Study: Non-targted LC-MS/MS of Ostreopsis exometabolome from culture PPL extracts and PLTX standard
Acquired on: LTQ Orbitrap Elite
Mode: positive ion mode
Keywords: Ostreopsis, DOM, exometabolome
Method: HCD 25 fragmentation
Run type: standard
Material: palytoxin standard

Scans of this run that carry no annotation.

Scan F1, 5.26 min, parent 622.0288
* 540.0056 [100]
* 477.9903 [17]
* 455.9890 [11]
* 558.0133 [10]
* 541.0056 [8]
* 475.9919 [7]
* 393.9703 [7]
* 622.0280 [5]
* 478.9885 [3]
* 490.8750 [3]
* 265.3033 [3]
* 411.6967 [3]
* 372.6862 [3]
* 500.0422 [3]

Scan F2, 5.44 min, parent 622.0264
* 622.0286 [100]
* 89.0595 [14]
* 133.0858 [12]
* 73.0283 [8]
* 615.3515 [7]
* 105.0162 [6]
* 198.9912 [6]
* 279.9273 [6]
* 149.8831 [6]
* 104.0963 [6]
* 505.6541 [6]
* 576.3052 [6]
* 279.9002 [6]
* 429.4773 [6]

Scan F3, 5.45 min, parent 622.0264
* 540.0051 [100]
* 477.9885 [18]
* 541.0064 [15]
* 558.0185 [13]
* 455.9847 [8]
* 475.9923 [7]
* 415.9714 [4]
* 445.4859 [3]
* 492.0245 [3]
* 184.8567 [3]
* 285.3487 [3]

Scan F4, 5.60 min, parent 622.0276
* 622.0273 [100]
* 540.0037 [10]
* 143.0113 [7]
* 440.8622 [7]
* 428.3123 [6]
* 455.9715 [6]
* 452.5288 [6]
* 578.2767 [6]
* 450.3692 [6]
* 513.4987 [6]
* 189.7904 [6]
* 107.9762 [6]
* 136.1568 [5]
* 86.9318 [5]

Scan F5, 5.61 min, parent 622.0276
* 540.0055 [100]
* 477.9873 [21]
* 558.0173 [15]
* 541.0027 [13]
* 393.9700 [7]
* 455.9845 [6]
* 475.9901 [6]
* 622.0321 [5]
* 583.5019 [3]
* 457.9859 [3]
* 469.3225 [3]
* 614.1413 [3]
* 216.7696 [3]
* 198.0215 [3]

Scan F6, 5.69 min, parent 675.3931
* 469.2776 [100]
* 470.2781 [23]
* 407.2730 [16]
* 451.2622 [14]
* 409.2556 [13]
* 493.2236 [11]
* 221.8274 [8]
* 485.1303 [7]
* 192.8454 [7]
* 350.3015 [6]
* 341.3040 [6]
* 260.7470 [6]

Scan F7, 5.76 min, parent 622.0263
* 622.0291 [100]
* 133.0853 [19]
* 89.0592 [18]
* 249.1823 [7]
* 157.9351 [7]
* 355.9309 [6]
* 214.0714 [6]
* 540.0051 [6]
* 520.9865 [6]
* 256.7151 [6]
* 119.9065 [6]
* 475.1864 [6]
* 266.2068 [6]
* 290.2986 [6]

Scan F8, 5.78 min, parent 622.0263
* 540.0051 [100]
* 477.9904 [19]
* 558.0129 [12]
* 541.0093 [11]
* 455.9879 [8]
* 393.9715 [8]
* 622.0280 [5]
* 475.9895 [5]
* 466.3681 [3]
* 592.9883 [3]
* 413.9761 [3]
* 191.0513 [3]
* 312.9937 [3]
* 344.8680 [3]

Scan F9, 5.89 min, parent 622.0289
* 622.0273 [100]
* 89.0594 [10]
* 540.0042 [7]
* 291.0111 [6]
* 133.0854 [6]
* 87.0438 [6]
* 401.8146 [6]
* 257.0804 [6]
* 72.8938 [6]
* 248.1978 [6]
* 276.2314 [6]
* 120.1182 [6]
* 125.8807 [5]
* 67.9287 [5]

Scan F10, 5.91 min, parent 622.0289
* 540.0054 [100]
* 477.9898 [21]
* 558.0140 [18]
* 541.0042 [11]
* 393.9687 [10]
* 455.9857 [9]
* 475.9910 [5]
* 622.0204 [4]
* 415.9731 [4]
* 488.1940 [3]
* 191.9663 [3]
* 361.3325 [3]
* 398.2556 [3]
* 297.8515 [3]

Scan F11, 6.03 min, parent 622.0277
* 540.0052 [100]
* 477.9862 [18]
* 558.0151 [18]
* 541.0072 [15]
* 455.9876 [9]
* 475.9913 [8]
* 393.9727 [6]
* 622.0298 [6]
* 276.1772 [4]
* 570.6883 [3]
* 204.0296 [3]
* 169.1628 [3]
* 369.7994 [3]
* 405.0823 [3]

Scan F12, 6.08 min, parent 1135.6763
* 327.1908 [100]
* 76.0755 [31]
* 234.1122 [24]
* 252.1228 [21]
* 216.1014 [11]
* 292.0450 [11]
* 145.0975 [8]
* 868.0730 [7]
* 364.2974 [7]
* 79.9040 [7]
* 152.0226 [7]
* 111.9413 [7]
* 514.8473 [7]
* 144.1087 [7]

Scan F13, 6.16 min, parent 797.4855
* 797.4853 [100]
* 784.9178 [1]
* 721.4305 [1]
* 262.2540 [1]
* 795.4750 [1]
* 248.8504 [1]
* 491.9989 [1]
* 230.0702 [1]
* 287.1049 [1]
* 754.8633 [1]
* 533.7054 [1]

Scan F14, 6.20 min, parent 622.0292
* 540.0045 [100]
* 477.9874 [16]
* 558.0131 [15]
* 541.0045 [10]
* 455.9851 [10]
* 622.0285 [4]
* 393.9717 [4]
* 475.9951 [4]
* 389.1058 [3]
* 201.8592 [3]
* 260.3079 [3]
* 195.0892 [3]
* 184.1473 [3]

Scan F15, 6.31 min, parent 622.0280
* 622.0275 [100]
* 133.0857 [11]
* 89.0600 [10]
* 73.0285 [7]
* 83.9426 [7]
* 339.2950 [6]
* 361.2182 [6]
* 350.7649 [6]
* 125.8758 [6]
* 305.9502 [6]
* 592.5677 [6]
* 135.1765 [6]
* 472.2869 [5]
* 204.0045 [5]

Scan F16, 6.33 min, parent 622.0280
* 540.0048 [100]
* 477.9903 [18]
* 558.0169 [12]
* 541.0070 [12]
* 455.9858 [7]
* 622.0314 [5]
* 393.9688 [5]
* 475.9908 [5]
* 457.9754 [4]
* 415.9727 [3]
* 209.1029 [3]
* 300.1232 [3]
* 357.6676 [3]
* 445.6683 [3]

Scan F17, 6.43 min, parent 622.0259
* 622.0275 [100]
* 89.0600 [10]
* 279.2139 [7]
* 113.1206 [7]
* 452.6594 [7]
* 169.2136 [7]
* 486.4301 [6]
* 268.7338 [6]
* 190.9605 [6]
* 202.1313 [6]
* 244.1328 [6]
* 468.3363 [6]
* 55.9359 [5]
* 53.0696 [5]

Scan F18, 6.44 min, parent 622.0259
* 540.0051 [100]
* 477.9905 [16]
* 541.0070 [14]
* 558.0193 [11]
* 455.9856 [9]
* 393.9700 [8]
* 622.0207 [5]
* 475.9933 [5]
* 313.7888 [4]
* 457.9814 [4]
* 334.3951 [3]
* 478.9773 [3]
* 407.8098 [3]
* 346.1686 [3]

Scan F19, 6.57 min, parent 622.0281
* 540.0052 [100]
* 477.9906 [19]
* 558.0159 [12]
* 541.0076 [10]
* 455.9837 [8]
* 475.9891 [6]
* 415.9718 [6]
* 393.9704 [5]
* 622.0275 [4]
* 355.8194 [3]
* 431.0506 [3]
* 478.9842 [3]
* 202.2527 [3]
* 426.6869 [3]

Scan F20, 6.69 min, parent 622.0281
* 622.0285 [100]
* 297.8559 [9]
* 234.9949 [8]
* 188.8004 [7]
* 73.9621 [7]
* 333.1117 [7]
* 600.9412 [7]
* 90.9215 [7]
* 277.9137 [7]
* 136.8781 [7]
* 325.0516 [7]
* 103.0835 [6]
* 75.9576 [6]

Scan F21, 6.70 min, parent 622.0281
* 540.0046 [100]
* 477.9916 [18]
* 558.0146 [13]
* 541.0096 [13]
* 455.9854 [8]
* 475.9939 [6]
* 415.9722 [5]
* 622.0296 [5]
* 305.7097 [4]
* 288.7118 [4]
* 393.9693 [4]
* 413.9749 [3]
* 613.3771 [3]
* 204.0640 [3]

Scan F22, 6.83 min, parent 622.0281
* 540.0050 [100]
* 477.9886 [19]
* 558.0197 [14]
* 541.0029 [11]
* 455.9839 [8]
* 393.9691 [6]
* 415.9698 [5]
* 441.2190 [3]
* 234.9732 [3]
* 209.8170 [3]

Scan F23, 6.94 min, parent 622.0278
* 540.0051 [100]
* 477.9865 [21]
* 541.0052 [13]
* 558.0180 [13]
* 455.9830 [8]
* 393.9688 [6]
* 475.9937 [6]
* 551.3459 [4]
* 413.9789 [4]
* 560.5826 [3]
* 292.9246 [3]
* 563.3685 [3]
* 307.7044 [3]
* 241.8040 [3]

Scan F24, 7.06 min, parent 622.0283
* 540.0056 [100]
* 477.9905 [20]
* 558.0148 [14]
* 541.0053 [11]
* 393.9697 [10]
* 455.9837 [9]
* 475.9929 [6]
* 219.8880 [4]
* 360.8690 [4]
* 180.0721 [3]
* 577.3460 [3]
* 221.1465 [3]

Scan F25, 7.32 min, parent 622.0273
* 540.0052 [100]
* 477.9924 [17]
* 558.0087 [11]
* 541.0095 [11]
* 455.9874 [9]
* 393.9712 [7]
* 475.9891 [6]
* 476.1383 [3]
* 457.9858 [3]
* 409.8239 [3]
* 297.8098 [3]

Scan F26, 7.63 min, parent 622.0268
* 622.0270 [100]
* 395.2766 [10]
* 288.9957 [7]
* 344.9854 [6]
* 344.0444 [6]
* 365.8532 [6]
* 441.9146 [6]
* 207.0261 [6]
* 261.9666 [6]
* 487.9745 [6]
* 392.8995 [6]
* 390.2200 [6]
* 113.9590 [6]
* 455.9578 [6]

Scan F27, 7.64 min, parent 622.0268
* 540.0048 [100]
* 477.9873 [20]
* 558.0145 [11]
* 541.0040 [11]
* 455.9862 [8]
* 475.9933 [8]
* 220.7500 [5]
* 393.9661 [3]
* 506.2708 [3]
* 495.8817 [3]
* 250.8916 [3]
* 416.0176 [3]
* 342.1344 [3]
* 390.7103 [3]

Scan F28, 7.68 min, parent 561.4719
* 186.2213 [100]
* 461.2698 [14]
* 398.2451 [11]
* 259.9791 [6]
* 284.3035 [6]
* 412.9204 [6]
* 294.2082 [6]
* 260.7791 [5]
* 232.2348 [5]
* 447.0241 [5]
* 147.0390 [5]
* 202.8311 [5]

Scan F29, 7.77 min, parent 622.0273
* 540.0050 [100]
* 477.9905 [22]
* 558.0150 [15]
* 541.0101 [14]
* 620.4114 [14]
* 475.9909 [10]
* 393.9690 [6]
* 331.9544 [5]
* 377.2380 [4]
* 465.2725 [4]
* 622.0250 [4]
* 264.9397 [3]
* 333.2988 [3]
* 234.1896 [3]

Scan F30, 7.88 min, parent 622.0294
* 622.0266 [100]
* 395.2812 [15]
* 540.0040 [10]
* 74.9191 [7]
* 512.5845 [7]
* 491.5471 [7]
* 403.0749 [7]
* 121.1553 [7]
* 620.3386 [7]
* 502.3112 [7]
* 442.8339 [7]
* 60.0454 [7]
* 220.8557 [7]
* 93.9217 [6]

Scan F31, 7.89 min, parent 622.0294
* 540.0043 [100]
* 477.9882 [18]
* 558.0120 [17]
* 541.0050 [9]
* 455.9849 [7]
* 603.2777 [5]
* 475.9874 [5]
* 415.9706 [5]
* 393.9672 [4]
* 478.9774 [3]
* 305.9443 [3]
* 193.8195 [3]

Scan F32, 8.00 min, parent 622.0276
* 622.0284 [100]
* 395.2794 [18]
* 116.0525 [12]
* 264.9799 [7]
* 84.9975 [7]
* 540.0054 [7]
* 234.0642 [7]
* 134.0073 [6]
* 57.9097 [6]
* 86.1026 [5]

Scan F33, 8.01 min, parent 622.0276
* 540.0046 [100]
* 477.9890 [20]
* 558.0183 [16]
* 541.0062 [10]
* 455.9858 [10]
* 475.9931 [7]
* 393.9690 [6]
* 603.2838 [5]
* 307.0340 [4]
* 264.8091 [3]
* 315.8138 [3]
* 267.1508 [3]
* 216.2591 [3]
* 408.6695 [3]

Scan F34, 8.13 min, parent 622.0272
* 540.0048 [100]
* 477.9895 [19]
* 558.0130 [14]
* 541.0031 [12]
* 475.9908 [11]
* 455.9836 [7]
* 603.2772 [7]
* 393.9679 [7]
* 622.0225 [6]
* 416.9551 [4]
* 217.1369 [4]
* 553.2076 [4]
* 570.3606 [4]
* 247.1261 [4]

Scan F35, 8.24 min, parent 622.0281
* 622.0273 [100]
* 395.2798 [15]
* 507.3940 [9]
* 116.0527 [8]
* 136.8553 [7]
* 414.3347 [7]
* 534.3322 [7]
* 510.4603 [7]
* 351.0913 [7]
* 293.1759 [7]
* 325.1136 [7]
* 489.7217 [7]
* 89.1111 [7]
* 118.9296 [7]

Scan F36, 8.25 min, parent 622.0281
* 540.0053 [100]
* 477.9868 [19]
* 558.0118 [14]
* 541.0117 [12]
* 393.9674 [7]
* 603.2777 [7]
* 457.9760 [6]
* 475.9872 [6]
* 455.9807 [6]
* 415.9671 [5]
* 331.9510 [5]
* 607.5283 [4]
* 166.0470 [4]
* 420.0765 [3]

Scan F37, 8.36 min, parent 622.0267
* 622.0272 [100]
* 395.2809 [14]
* 97.0646 [9]
* 380.8883 [8]
* 568.8779 [8]
* 312.9054 [8]
* 185.0177 [7]
* 547.2819 [7]
* 360.4445 [7]
* 541.6732 [7]
* 127.9594 [7]
* 183.1129 [7]
* 142.9607 [6]
* 166.1590 [6]

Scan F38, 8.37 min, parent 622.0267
* 540.0052 [100]
* 477.9870 [16]
* 558.0144 [14]
* 541.0025 [12]
* 475.9872 [6]
* 603.2800 [6]
* 428.1197 [4]
* 195.7731 [4]
* 589.7725 [4]
* 408.3937 [3]

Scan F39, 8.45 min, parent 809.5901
* 791.5735 [100]
* 792.5816 [33]
* 568.5040 [12]
* 764.6437 [7]
* 222.9610 [7]
* 759.2799 [6]
* 385.1768 [6]
* 312.7337 [6]
* 460.1977 [6]
* 257.2247 [6]
* 407.4694 [6]
* 628.3384 [6]
* 373.6797 [6]
* 236.8209 [6]

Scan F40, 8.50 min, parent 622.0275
* 540.0054 [100]
* 477.9886 [18]
* 558.0120 [14]
* 541.0046 [12]
* 603.2826 [8]
* 455.9849 [7]
* 393.9678 [7]
* 475.9944 [7]
* 558.3354 [5]
* 413.9744 [4]
* 622.0242 [4]
* 545.6064 [4]
* 206.2109 [3]
* 222.8159 [3]

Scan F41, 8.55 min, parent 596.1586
* 518.1440 [100]
* 536.1563 [31]
* 519.1482 [23]
* 474.1578 [16]
* 273.2408 [7]
* 495.1346 [6]
* 124.1104 [5]
* 510.5689 [5]
* 90.0462 [5]
* 74.0664 [5]
* 209.0287 [5]
* 277.3463 [5]
* 378.8361 [5]
* 194.2409 [5]

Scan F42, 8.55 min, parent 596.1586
* 518.1441 [100]
* 536.1555 [40]
* 519.1470 [19]
* 537.1533 [9]
* 307.9463 [4]
* 343.9887 [4]
* 579.1176 [4]
* 509.7812 [4]
* 316.0569 [4]
* 556.3557 [4]

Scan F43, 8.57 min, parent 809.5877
* 791.5767 [100]
* 792.5788 [29]
* 480.2922 [14]
* 586.5182 [9]
* 568.5065 [8]
* 623.4905 [5]
* 258.8136 [4]
* 393.0316 [3]

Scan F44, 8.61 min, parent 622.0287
* 622.0266 [100]
* 395.2789 [20]
* 385.1802 [11]
* 116.0525 [11]
* 540.0067 [7]
* 58.0382 [7]
* 230.9168 [7]
* 149.0438 [7]
* 477.9893 [6]
* 175.7867 [6]
* 192.9585 [6]
* 494.6610 [6]
* 403.4032 [6]
* 71.9113 [6]

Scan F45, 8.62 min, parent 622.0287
* 540.0046 [100]
* 477.9895 [22]
* 541.0035 [14]
* 558.0154 [13]
* 603.2827 [10]
* 475.9939 [9]
* 455.9886 [9]
* 393.9719 [6]
* 415.9727 [4]
* 317.3093 [4]
* 392.9521 [3]
* 426.2669 [3]
* 326.0211 [3]
* 245.2850 [3]

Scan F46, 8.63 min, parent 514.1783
* 491.1582 [100]
* 385.1783 [24]
* 473.1442 [22]
* 509.1703 [15]
* 492.1625 [9]
* 514.1758 [8]
* 508.1703 [7]
* 89.0599 [6]
* 490.1609 [5]
* 70.9921 [3]
* 156.1581 [3]
* 505.0515 [3]
* 101.0029 [3]
* 506.1610 [3]

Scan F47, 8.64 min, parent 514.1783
* 491.1577 [100]
* 473.1437 [23]
* 509.1686 [17]
* 497.3736 [12]
* 385.1796 [9]
* 508.1719 [9]
* 492.1611 [5]
* 359.6735 [3]
* 490.1642 [3]
* 363.8179 [3]
* 478.3769 [3]
* 188.0443 [3]
* 285.3577 [2]
* 437.1133 [2]

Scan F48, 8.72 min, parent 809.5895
* 791.5763 [100]
* 792.5800 [15]
* 480.2948 [12]
* 568.5074 [9]
* 586.5204 [6]
* 613.4053 [4]
* 791.4572 [3]
* 571.3289 [3]
* 385.1808 [3]
* 257.2278 [3]
* 294.2809 [2]
* 381.3136 [2]

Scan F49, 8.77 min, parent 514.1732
* 491.1574 [100]
* 509.1685 [16]
* 473.1448 [15]
* 514.1727 [9]
* 385.1780 [4]
* 490.1625 [4]
* 508.1691 [2]

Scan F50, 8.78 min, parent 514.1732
* 491.1580 [100]
* 509.1687 [20]
* 473.1451 [17]
* 490.1635 [4]
* 508.1714 [3]
* 514.1720 [2]
* 385.1771 [2]

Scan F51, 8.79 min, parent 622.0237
* 540.0052 [100]
* 477.9872 [19]
* 558.0121 [12]
* 541.0061 [11]
* 603.2761 [9]
* 393.9698 [5]
* 478.9715 [4]
* 296.0435 [4]
* 203.9776 [4]
* 230.1184 [4]
* 275.0441 [4]
* 615.6084 [3]
* 476.4044 [3]
* 455.9834 [3]

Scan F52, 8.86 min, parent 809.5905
* 791.5764 [100]
* 480.2956 [12]
* 792.5788 [10]
* 568.5100 [10]
* 586.5188 [7]
* 613.4050 [5]
* 773.5679 [4]
* 550.4962 [3]
* 737.5008 [3]

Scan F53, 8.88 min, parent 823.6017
* 220.0815 [100]
* 238.0919 [15]
* 257.2260 [15]
* 274.2534 [10]
* 176.0918 [9]
* 81.0701 [6]
* 221.0854 [5]
* 179.1797 [5]
* 550.4999 [4]
* 494.3149 [4]
* 385.1804 [4]
* 294.2801 [4]
* 95.0861 [3]
* 133.0864 [3]

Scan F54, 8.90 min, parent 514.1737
* 491.1574 [100]
* 509.1682 [15]
* 473.1451 [15]
* 514.1727 [9]
* 490.1586 [3]
* 385.1766 [3]

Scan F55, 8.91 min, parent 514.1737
* 491.1575 [100]
* 509.1680 [19]
* 473.1448 [14]
* 490.1604 [3]
* 508.1707 [3]

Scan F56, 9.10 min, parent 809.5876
* 791.5768 [100]
* 792.5797 [44]
* 568.5085 [19]
* 480.2950 [18]
* 586.5185 [8]
* 613.4054 [8]
* 569.5109 [6]
* 257.2259 [4]
* 550.4957 [4]
* 481.2972 [4]
* 773.5647 [4]
* 294.2784 [4]
* 587.5240 [3]

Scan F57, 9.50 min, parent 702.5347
* 503.3056 [100]
* 504.3090 [33]
* 459.2789 [8]
* 505.3115 [6]
* 415.2529 [6]
* 309.1903 [4]
* 561.4880 [3]
* 371.2270 [3]
* 353.2160 [3]
* 283.1749 [2]

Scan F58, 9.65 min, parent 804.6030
* 591.3573 [100]
* 592.3604 [44]
* 547.3303 [7]
* 503.3047 [6]
* 747.3683 [5]
* 353.2162 [4]
* 593.3652 [3]
* 309.1908 [3]
* 441.2214 [3]
* 327.1985 [2]
* 415.2527 [2]
* 485.2979 [2]
* 397.2405 [2]
* 459.2764 [2]

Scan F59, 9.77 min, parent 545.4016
* 545.4011 [100]
* 323.1458 [40]
* 397.2945 [7]
* 324.1483 [4]
* 487.3740 [3]
* 385.1762 [3]
* 283.2647 [2]
* 398.2964 [2]
* 386.1801 [2]
* 543.3885 [1]
* 333.1166 [1]

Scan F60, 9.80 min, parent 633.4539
* 633.4547 [100]
* 213.1118 [55]
* 469.3517 [52]
* 359.1691 [26]
* 185.0800 [15]
* 231.1222 [14]
* 313.2739 [13]
* 470.3525 [12]
* 441.3210 [12]
* 175.0960 [11]
* 631.4406 [8]
* 360.1736 [6]
* 343.2220 [5]
* 341.1598 [5]

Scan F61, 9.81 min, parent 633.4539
* 633.4521 [100]
* 469.3529 [35]
* 359.1705 [30]
* 597.3954 [26]
* 615.4052 [23]
* 341.1575 [18]
* 631.4342 [14]
* 441.3166 [10]
* 470.3519 [10]
* 213.1125 [10]
* 483.3641 [9]
* 598.4017 [8]
* 269.2122 [7]
* 543.5387 [5]

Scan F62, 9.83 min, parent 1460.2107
* 239.0946 [100]
* 167.0553 [78]
* 299.0616 [44]
* 240.0951 [34]
* 225.0429 [34]
* 359.0256 [24]
* 91.0570 [24]
* 418.9962 [19]
* 355.0710 [19]
* 149.0453 [18]
* 300.0627 [15]
* 221.0845 [13]
* 420.9956 [11]
* 356.0721 [11]

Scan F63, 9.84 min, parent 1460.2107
* 1249.0529 [100]
* 1337.1237 [94]
* 1160.9761 [53]
* 1338.1094 [33]
* 1235.0012 [28]
* 1250.0446 [27]
* 1323.0692 [23]
* 1175.0375 [22]
* 1263.1007 [21]
* 1146.9233 [21]
* 1248.0536 [20]
* 1072.9194 [16]
* 1159.9906 [15]
* 1086.9689 [12]

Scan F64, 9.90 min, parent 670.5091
* 283.2627 [100]
* 653.4879 [96]
* 668.5502 [15]
* 523.4742 [11]
* 411.3099 [7]
* 635.4872 [7]
* 425.3282 [5]
* 457.2609 [4]
* 371.2264 [4]
* 349.7904 [3]
* 668.9536 [3]
* 640.6669 [3]
* 609.5539 [3]
* 236.7953 [3]

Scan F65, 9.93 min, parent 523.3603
* 523.3605 [100]
* 283.2629 [43]
* 284.2661 [31]
* 133.0861 [3]
* 285.2704 [3]
* 211.0939 [3]
* 420.5169 [2]
* 406.9551 [2]
* 221.7597 [1]
* 280.2062 [1]
* 463.3033 [1]
* 197.0775 [1]
* 385.1781 [1]
* 230.2526 [1]

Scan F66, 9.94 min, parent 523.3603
* 283.2628 [100]
* 477.3766 [46]
* 284.2667 [31]
* 478.3832 [9]
* 463.2985 [9]
* 505.4229 [5]
* 364.9566 [5]
* 459.3844 [5]
* 236.7312 [5]
* 349.3258 [4]
* 285.2747 [4]
* 398.2608 [4]
* 148.9021 [4]
* 283.7562 [4]

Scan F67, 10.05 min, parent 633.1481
* 633.1494 [100]
* 250.1773 [2]
* 358.0671 [1]
* 359.0654 [1]
* 357.0659 [1]

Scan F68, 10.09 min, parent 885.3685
* 767.2878 [100]
* 807.3189 [61]
* 649.2099 [44]
* 689.2408 [33]
* 768.2902 [23]
* 808.3235 [15]
* 650.2100 [10]
* 690.2435 [5]
* 729.2679 [5]

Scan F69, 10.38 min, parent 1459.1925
* 1337.1207 [100]
* 1249.0514 [90]
* 1248.0496 [77]
* 1336.1248 [60]
* 1159.9784 [41]
* 1160.9763 [38]
* 1234.9935 [32]
* 1233.9968 [27]
* 1323.0687 [24]
* 1263.1089 [22]
* 1175.0303 [19]
* 1262.0963 [18]
* 1174.0326 [18]
* 1145.9288 [17]

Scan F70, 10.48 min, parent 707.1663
* 707.1686 [100]
* 358.0693 [1]
* 359.0692 [1]
* 117.0914 [1]
* 692.1466 [1]
* 361.0266 [1]
* 186.2235 [1]
* 87.0442 [1]
* 357.0679 [1]
* 301.0593 [1]
* 701.0417 [1]

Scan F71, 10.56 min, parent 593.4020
* 281.1720 [100]
* 335.2184 [64]
* 481.2757 [20]
* 282.1759 [12]
* 336.2218 [11]
* 505.3481 [9]
* 344.9744 [7]
* 578.9037 [7]
* 482.2780 [6]
* 229.2179 [4]
* 591.4404 [4]
* 154.8919 [4]
* 593.3956 [4]
* 266.7686 [3]

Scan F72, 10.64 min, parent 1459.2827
* 239.0944 [100]
* 167.0552 [75]
* 299.0611 [41]
* 225.0424 [31]
* 91.0570 [27]
* 359.0275 [26]
* 149.0447 [21]
* 355.0703 [15]
* 240.0959 [15]
* 534.9662 [13]
* 418.9941 [13]
* 360.0289 [12]
* 221.0838 [11]
* 300.0641 [10]

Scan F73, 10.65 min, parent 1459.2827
* 1248.0579 [100]
* 1337.1232 [75]
* 1249.0499 [64]
* 1336.1204 [63]
* 1159.9843 [51]
* 1160.9807 [29]
* 1233.9989 [29]
* 1234.9977 [21]
* 1247.0486 [21]
* 1071.9032 [21]
* 1158.9849 [20]
* 1174.0247 [18]
* 1262.1011 [18]
* 1145.9291 [16]

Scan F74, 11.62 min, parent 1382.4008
* 355.0690 [100]
* 359.0277 [95]
* 299.0610 [69]
* 237.0786 [60]
* 239.0947 [27]
* 167.0547 [25]
* 285.0092 [22]
* 373.0808 [21]
* 225.0423 [19]
* 429.0876 [18]
* 360.0278 [16]
* 303.0185 [13]
* 356.0722 [13]
* 286.9894 [12]

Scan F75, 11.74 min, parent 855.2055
* 855.2048 [100]
* 357.0671 [18]
* 358.0677 [16]
* 359.0643 [9]
* 361.0243 [8]
* 356.0692 [8]
* 301.0577 [7]
* 355.0700 [7]
* 362.0263 [6]
* 300.0610 [5]
* 363.0229 [4]
* 299.0612 [4]
* 376.0798 [4]
* 375.0805 [4]

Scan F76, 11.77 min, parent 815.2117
* 385.1777 [100]
* 270.9782 [27]
* 747.3641 [23]
* 250.1786 [22]
* 355.1547 [19]
* 357.1508 [15]
* 226.9528 [11]
* 813.2389 [10]
* 286.9920 [9]
* 485.2506 [9]
* 813.0962 [7]
* 483.0952 [7]
* 247.1668 [6]
* 89.0600 [6]

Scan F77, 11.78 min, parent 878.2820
* 542.1201 [100]
* 541.1199 [75]
* 543.1182 [55]
* 355.0687 [36]
* 433.0740 [26]
* 434.0764 [21]
* 616.1371 [16]
* 359.0614 [12]
* 810.7565 [12]
* 615.1390 [10]
* 356.0690 [10]
* 429.0875 [9]
* 371.1006 [9]
* 503.1067 [9]

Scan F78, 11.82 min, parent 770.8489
* 751.4930 [100]
* 509.4751 [77]
* 510.4851 [58]
* 752.4972 [33]
* 508.4722 [20]
* 491.4627 [11]
* 634.8734 [7]
* 702.8646 [5]
* 495.3481 [5]
* 742.0035 [4]
* 335.2184 [3]
* 404.8241 [3]
* 499.7331 [3]
* 239.7900 [3]

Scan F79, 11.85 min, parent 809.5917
* 791.5760 [100]
* 792.5787 [16]
* 480.2946 [13]
* 568.5082 [12]
* 586.5175 [8]
* 613.4057 [4]
* 773.5681 [4]
* 623.5034 [3]
* 257.2245 [3]
* 550.4988 [3]

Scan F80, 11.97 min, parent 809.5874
* 791.5763 [100]
* 792.5800 [44]
* 480.2946 [15]
* 568.5068 [9]
* 586.5179 [8]
* 613.4075 [8]
* 780.7847 [6]
* 676.6410 [5]
* 291.3533 [5]
* 653.9905 [5]
* 422.0294 [5]
* 442.6510 [5]
* 556.8934 [5]
* 215.8170 [5]

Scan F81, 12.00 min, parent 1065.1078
* 985.1448 [100]
* 967.1322 [27]
* 966.1267 [14]
* 984.1491 [11]
* 887.1819 [10]
* 886.1722 [9]
* 739.3894 [5]
* 434.3099 [5]
* 1032.6548 [5]
* 411.7112 [5]
* 426.7558 [5]
* 396.0109 [5]
* 547.2737 [5]
* 822.8086 [5]

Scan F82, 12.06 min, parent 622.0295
* 622.0286 [100]
* 540.0022 [11]
* 562.9790 [8]
* 194.1236 [7]
* 358.7412 [7]
* 63.9077 [7]
* 133.0600 [6]
* 291.2417 [6]
* 470.9744 [6]
* 51.0525 [6]
* 355.7281 [5]

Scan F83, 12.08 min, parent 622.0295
* 540.0051 [100]
* 477.9887 [20]
* 541.0056 [11]
* 558.0138 [10]
* 455.9874 [8]
* 583.0513 [7]
* 415.9711 [6]
* 393.9677 [5]
* 475.9949 [5]
* 443.2066 [5]
* 320.7495 [4]
* 613.9631 [4]
* 329.1447 [4]
* 191.1296 [4]

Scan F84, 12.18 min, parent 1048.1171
* 969.1748 [100]
* 968.1715 [38]
* 889.2162 [24]
* 888.2145 [24]
* 289.3094 [7]
* 679.9736 [6]
* 322.3660 [6]
* 322.9316 [6]

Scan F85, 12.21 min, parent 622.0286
* 540.0043 [100]
* 477.9883 [22]
* 541.0096 [13]
* 558.0186 [13]
* 455.9921 [8]
* 622.0312 [8]
* 415.9730 [6]
* 475.9945 [6]
* 385.4019 [4]
* 539.5006 [4]
* 400.8094 [4]
* 221.2351 [4]
* 345.3117 [4]

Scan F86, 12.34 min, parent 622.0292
* 540.0054 [100]
* 477.9915 [12]
* 558.0181 [11]
* 475.9951 [9]
* 541.0057 [9]
* 455.9886 [8]
* 537.0049 [4]
* 434.9586 [4]
* 402.7973 [4]
* 188.8324 [3]
* 410.2149 [3]
* 454.1063 [3]

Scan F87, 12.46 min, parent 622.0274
* 540.0048 [100]
* 477.9917 [21]
* 558.0159 [15]
* 541.0082 [13]
* 415.9663 [6]
* 622.0281 [5]
* 455.9877 [5]
* 475.9921 [5]
* 391.7136 [4]
* 279.7715 [4]
* 294.2242 [4]
* 393.9681 [4]
* 478.9939 [4]
* 203.9629 [4]

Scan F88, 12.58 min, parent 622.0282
* 622.0286 [100]
* 189.9979 [11]
* 499.8524 [8]
* 82.8703 [8]
* 498.7062 [7]
* 618.4861 [7]
* 470.7486 [7]
* 209.1822 [7]
* 188.9237 [7]
* 570.1301 [7]
* 257.8681 [7]
* 285.7207 [7]
* 80.9232 [7]
* 438.9079 [7]

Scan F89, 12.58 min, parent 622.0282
* 540.0045 [100]
* 477.9857 [21]
* 541.0067 [12]
* 558.0156 [11]
* 393.9704 [8]
* 455.9839 [8]
* 475.9936 [7]
* 415.9701 [5]
* 284.9111 [4]
* 178.8305 [4]
* 438.8841 [4]
* 231.1221 [3]
* 164.9510 [3]
* 220.8271 [3]

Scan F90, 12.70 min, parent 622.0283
* 540.0047 [100]
* 477.9891 [17]
* 558.0102 [13]
* 541.0042 [10]
* 455.9845 [8]
* 393.9682 [7]
* 475.9929 [7]
* 514.7548 [4]
* 316.1003 [4]
* 174.9407 [4]
* 368.8810 [4]
* 390.1410 [4]
* 386.2048 [4]
* 181.8171 [4]

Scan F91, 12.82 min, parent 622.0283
* 540.0046 [100]
* 477.9893 [25]
* 558.0148 [19]
* 541.0026 [12]
* 415.9708 [6]
* 448.9866 [6]
* 393.9709 [6]
* 475.9918 [6]
* 455.9851 [5]
* 308.2273 [5]
* 493.4892 [4]
* 160.1734 [4]

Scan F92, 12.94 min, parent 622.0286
* 540.0050 [100]
* 558.0156 [18]
* 477.9865 [13]
* 455.9844 [10]
* 541.0039 [10]
* 475.9883 [8]
* 543.7003 [4]
* 429.9852 [4]
* 291.2593 [4]
* 539.7419 [4]
